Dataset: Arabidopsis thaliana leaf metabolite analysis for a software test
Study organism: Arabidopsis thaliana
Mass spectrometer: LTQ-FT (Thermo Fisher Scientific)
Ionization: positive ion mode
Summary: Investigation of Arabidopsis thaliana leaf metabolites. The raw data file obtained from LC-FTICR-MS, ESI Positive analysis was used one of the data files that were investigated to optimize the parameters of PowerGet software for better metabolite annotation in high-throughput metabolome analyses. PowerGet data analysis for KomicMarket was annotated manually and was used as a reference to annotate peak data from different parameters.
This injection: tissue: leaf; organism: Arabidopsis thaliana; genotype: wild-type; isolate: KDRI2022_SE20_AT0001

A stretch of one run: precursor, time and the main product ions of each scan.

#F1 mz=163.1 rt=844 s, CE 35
mass,Relative
146.1,100.0

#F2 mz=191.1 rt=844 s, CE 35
mass,Relative
146.1,100.0

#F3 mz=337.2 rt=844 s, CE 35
mass,Relative
158.2,39.7
205.2,3.0
251.1,2.4
256.5,2.3
275.3,3.0
279.3,2.7
291.1,30.3
293.1,2.5
301.0,4.2
308.9,2.0
319.1,100.0
320.0,7.8
328.0,4.9
331.2,2.1

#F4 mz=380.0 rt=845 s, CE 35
mass,Relative
310.0,2.9
311.2,15.9
312.0,100.0

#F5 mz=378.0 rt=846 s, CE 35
mass,Relative
309.9,100.0

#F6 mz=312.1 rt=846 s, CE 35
mass,Relative
105.2,3.5
127.2,2.4
166.2,4.0
230.9,29.3
248.3,4.2
249.0,11.4
259.0,7.2
266.1,2.2
276.3,22.5
277.0,100.0

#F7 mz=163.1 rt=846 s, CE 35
mass,Relative
107.3,2.1
146.2,100.0

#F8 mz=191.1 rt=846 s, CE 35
mass,Relative
146.1,100.0

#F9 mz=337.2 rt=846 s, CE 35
mass,Relative
158.2,66.2
204.3,2.6
205.2,3.0
246.8,2.5
265.1,2.6
291.1,38.7
293.0,2.9
300.5,2.4
307.0,2.3
309.0,2.3
314.3,5.1
318.5,19.2
319.2,100.0
320.1,15.2
321.2,2.7
327.7,2.9

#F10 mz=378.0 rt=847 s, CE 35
mass,Relative
309.9,100.0

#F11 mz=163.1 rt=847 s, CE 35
mass,Relative
146.2,100.0

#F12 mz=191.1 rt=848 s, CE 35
mass,Relative
146.2,100.0

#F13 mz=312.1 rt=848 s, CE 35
mass,Relative
105.2,3.6
127.1,2.5
166.2,8.4
167.2,4.7
231.0,28.7
248.2,5.3
249.1,10.9
259.1,7.7
266.1,2.1
276.2,20.0
276.9,100.0
284.0,3.0

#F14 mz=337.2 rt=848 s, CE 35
mass,Relative
158.2,97.7
173.4,2.5
175.2,4.0
205.3,3.7
248.3,2.1
255.8,8.8
265.2,7.2
266.1,2.1
275.3,2.1
277.1,2.1
291.1,41.8
301.1,3.7
302.1,3.0
307.1,2.5
308.5,2.8
318.0,14.9
319.1,100.0
320.1,21.2
321.6,2.4
327.7,6.4
328.3,3.4

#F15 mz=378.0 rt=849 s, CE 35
mass,Relative
309.9,100.0

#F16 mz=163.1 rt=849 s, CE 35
mass,Relative
146.1,100.0

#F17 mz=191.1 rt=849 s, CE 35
mass,Relative
146.1,100.0

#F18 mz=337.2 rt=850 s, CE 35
mass,Relative
158.3,97.6
175.1,3.8
205.3,2.9
254.2,2.2
256.1,5.3
265.2,9.2
266.2,2.3
274.1,2.5
291.0,38.5
292.0,2.4
308.5,3.4
318.3,17.3
319.2,100.0
320.1,20.2
327.6,5.9

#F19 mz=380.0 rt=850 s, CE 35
mass,Relative
311.9,100.0

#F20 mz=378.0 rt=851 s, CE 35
mass,Relative
309.9,100.0

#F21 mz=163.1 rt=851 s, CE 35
mass,Relative
146.2,100.0

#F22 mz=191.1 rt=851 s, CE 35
mass,Relative
146.1,100.0

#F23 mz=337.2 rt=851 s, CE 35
mass,Relative
157.2,2.3
158.1,100.0
175.1,8.8
205.3,6.4
230.0,2.5
248.0,5.9
249.0,3.6
256.0,4.5
262.1,3.1
263.1,2.0
265.2,6.7
266.2,2.9
272.4,2.0
273.2,2.7
277.0,5.3
291.0,53.1
292.9,4.2
296.1,4.3
299.8,5.3
301.2,4.3
306.1,2.5
308.3,3.1
309.2,2.2
317.6,8.4
318.5,22.9
319.2,90.2
320.1,18.3
327.5,8.7
328.4,7.3
330.3,5.9

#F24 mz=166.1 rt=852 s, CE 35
mass,Relative
120.2,100.0
149.1,4.8

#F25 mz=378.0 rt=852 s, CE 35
mass,Relative
309.9,100.0

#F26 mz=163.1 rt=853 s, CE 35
mass,Relative
146.1,100.0

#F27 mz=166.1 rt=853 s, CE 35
mass,Relative
120.2,100.0
149.2,4.4

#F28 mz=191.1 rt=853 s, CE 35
mass,Relative
146.1,100.0

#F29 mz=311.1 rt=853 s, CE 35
mass,Relative
120.3,4.6
146.2,2.4
166.1,100.0

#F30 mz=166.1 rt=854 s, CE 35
mass,Relative
120.2,100.0
149.0,5.2

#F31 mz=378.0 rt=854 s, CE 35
mass,Relative
309.9,100.0

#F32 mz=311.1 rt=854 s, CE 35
mass,Relative
120.2,4.0
166.2,100.0

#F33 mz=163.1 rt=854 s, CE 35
mass,Relative
146.1,100.0

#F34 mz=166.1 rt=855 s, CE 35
mass,Relative
120.2,100.0
149.1,5.0

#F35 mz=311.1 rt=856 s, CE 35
mass,Relative
120.2,4.4
146.3,2.0
166.2,100.0

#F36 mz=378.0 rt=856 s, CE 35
mass,Relative
309.9,100.0

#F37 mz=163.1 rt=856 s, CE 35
mass,Relative
146.1,100.0

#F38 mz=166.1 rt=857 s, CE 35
mass,Relative
120.3,100.0
149.1,3.4

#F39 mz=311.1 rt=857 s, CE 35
mass,Relative
120.2,3.9
166.2,100.0

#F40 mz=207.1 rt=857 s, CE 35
mass,Relative
89.3,24.8
101.2,2.8
133.3,52.2
145.3,33.0
151.2,100.0
161.4,3.9
165.2,2.0
179.1,3.4
189.1,9.8
